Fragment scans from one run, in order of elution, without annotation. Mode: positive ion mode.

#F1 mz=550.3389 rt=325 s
vs (over 50%) | 399.326
s (20 to 50%) | 400.330 / 417.338 / 475.338
m (5 to 20%) | 381.315 / 418.341 / 457.328
w (up to 5%) | 213.162 / 382.319 / 401.330

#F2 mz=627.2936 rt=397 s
vs (over 50%) | 624.033
s (20 to 50%) | 155.012 / 625.031
m (5 to 20%) | 105.071 / 129.071 / 145.103 / 157.100 / 184.069 / 269.229 / 311.237 / 312.246 / 542.007 / 543.179 / 623.034

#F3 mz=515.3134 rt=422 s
vs (over 50%) | 459.248
s (20 to 50%) | 104.107 / 313.274
m (5 to 20%) | 146.981 / 460.252 / 515.312
w (up to 5%) | 184.072 / 415.220 / 478.331

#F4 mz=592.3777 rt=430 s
vs (over 50%) | 127.032 / 202.065 / 336.138
s (20 to 50%) | 135.080 / 592.380
m (5 to 20%) | 128.038 / 141.048 / 184.071 / 185.041 / 200.048 / 203.066 / 294.127 / 337.141 / 338.136

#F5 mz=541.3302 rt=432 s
vs (over 50%) | 485.264
s (20 to 50%) | 104.108
m (5 to 20%) | 146.982 / 339.287 / 486.268

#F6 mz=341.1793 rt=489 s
vs (over 50%) | 341.177
m (5 to 20%) | 183.033 / 241.077
w (up to 5%) | 129.994 / 281.109

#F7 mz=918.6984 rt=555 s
vs (over 50%) | 184.073
m (5 to 20%) | 185.076 / 918.692

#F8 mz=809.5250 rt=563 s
vs (over 50%) | 184.073
s (20 to 50%) | 668.505
m (5 to 20%) | 146.982 / 625.522 / 669.507 / 749.508
w (up to 5%) | 185.075 / 384.287 / 623.503

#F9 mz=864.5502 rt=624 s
vs (over 50%) | 184.073
m (5 to 20%) | 679.566 / 723.533 / 724.541
w (up to 5%) | 146.981 / 385.275 / 680.571 / 805.575

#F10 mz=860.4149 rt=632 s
vs (over 50%) | 184.074
m (5 to 20%) | 185.076 / 186.078 / 526.196 / 586.167 / 597.491 / 824.391 / 825.390 / 842.400 / 843.401 / 856.573 / 858.570
w (up to 5%) | 146.982 / 496.129

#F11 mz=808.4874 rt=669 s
vs (over 50%) | 184.073 / 808.488
m (5 to 20%) | 167.979 / 185.076 / 373.208 / 487.221 / 805.559
w (up to 5%) | 185.989 / 186.080 / 552.246 / 806.552

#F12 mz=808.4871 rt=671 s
vs (over 50%) | 184.073 / 808.486
m (5 to 20%) | 167.979 / 185.077 / 373.211 / 487.222 / 552.245 / 805.559
w (up to 5%) | 185.989 / 415.224 / 480.250 / 553.253 / 671.503 / 806.551

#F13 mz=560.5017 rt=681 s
vs (over 50%) | 560.503
w (up to 5%) | 557.447

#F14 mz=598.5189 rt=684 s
vs (over 50%) | 598.517
w (up to 5%) | 595.506

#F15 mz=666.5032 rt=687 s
vs (over 50%) | 598.518 / 599.522
m (5 to 20%) | 600.519 / 663.496 / 664.504

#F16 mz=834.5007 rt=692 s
vs (over 50%) | 834.504
m (5 to 20%) | 184.074 / 373.212
w (up to 5%) | 167.980 / 185.990 / 441.236 / 487.223 / 552.243 / 663.499 / 664.495 / 832.617

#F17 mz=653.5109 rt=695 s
vs (over 50%) | 653.514
w (up to 5%) | 651.488

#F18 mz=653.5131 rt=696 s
vs (over 50%) | 653.514
w (up to 5%) | 651.487

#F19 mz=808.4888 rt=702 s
vs (over 50%) | 671.503 / 808.486
s (20 to 50%) | 164.008 / 184.071 / 769.476
m (5 to 20%) | 120.965 / 167.980 / 373.210 / 487.219 / 552.249 / 649.520 / 650.529 / 672.508 / 770.473

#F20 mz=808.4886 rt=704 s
vs (over 50%) | 671.501 / 808.489
s (20 to 50%) | 164.009 / 184.073 / 769.482
m (5 to 20%) | 120.967 / 167.977 / 441.240 / 487.220 / 552.244 / 649.517 / 650.522 / 672.505 / 770.480

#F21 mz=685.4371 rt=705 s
vs (over 50%) | 685.437

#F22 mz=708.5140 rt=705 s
vs (over 50%) | 495.266 / 551.329 / 607.393 / 663.454
s (20 to 50%) | 552.336 / 608.395 / 664.460
m (5 to 20%) | 439.206 / 496.269 / 497.275 / 607.303 / 609.400 / 665.466
w (up to 5%) | 705.537

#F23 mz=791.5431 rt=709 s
vs (over 50%) | 649.520
s (20 to 50%) | 650.523
m (5 to 20%) | 265.251 / 354.276 / 651.530 / 788.516
w (up to 5%) | 164.008 / 184.073 / 266.257 / 605.453 / 646.500 / 647.489 / 745.472 / 789.529

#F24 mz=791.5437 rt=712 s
vs (over 50%) | 649.520
s (20 to 50%) | 650.526
m (5 to 20%) | 184.074 / 265.251 / 605.461 / 647.493 / 651.527 / 665.511 / 788.513
w (up to 5%) | 308.292 / 354.283 / 385.273 / 646.493 / 789.520

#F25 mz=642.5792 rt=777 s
vs (over 50%) | 642.581
w (up to 5%) | 264.273

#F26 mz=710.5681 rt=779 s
vs (over 50%) | 642.581
s (20 to 50%) | 643.583
m (5 to 20%) | 644.586
w (up to 5%) | 708.501

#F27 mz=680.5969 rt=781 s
vs (over 50%) | 680.597
m (5 to 20%) | 616.572
w (up to 5%) | 184.073

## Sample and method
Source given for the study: food metagenome
MS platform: maXis
Extract: ethanol
Material: food and beverage
Method: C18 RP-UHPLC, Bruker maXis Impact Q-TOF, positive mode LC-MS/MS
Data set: Global Foodomics dataset 3500
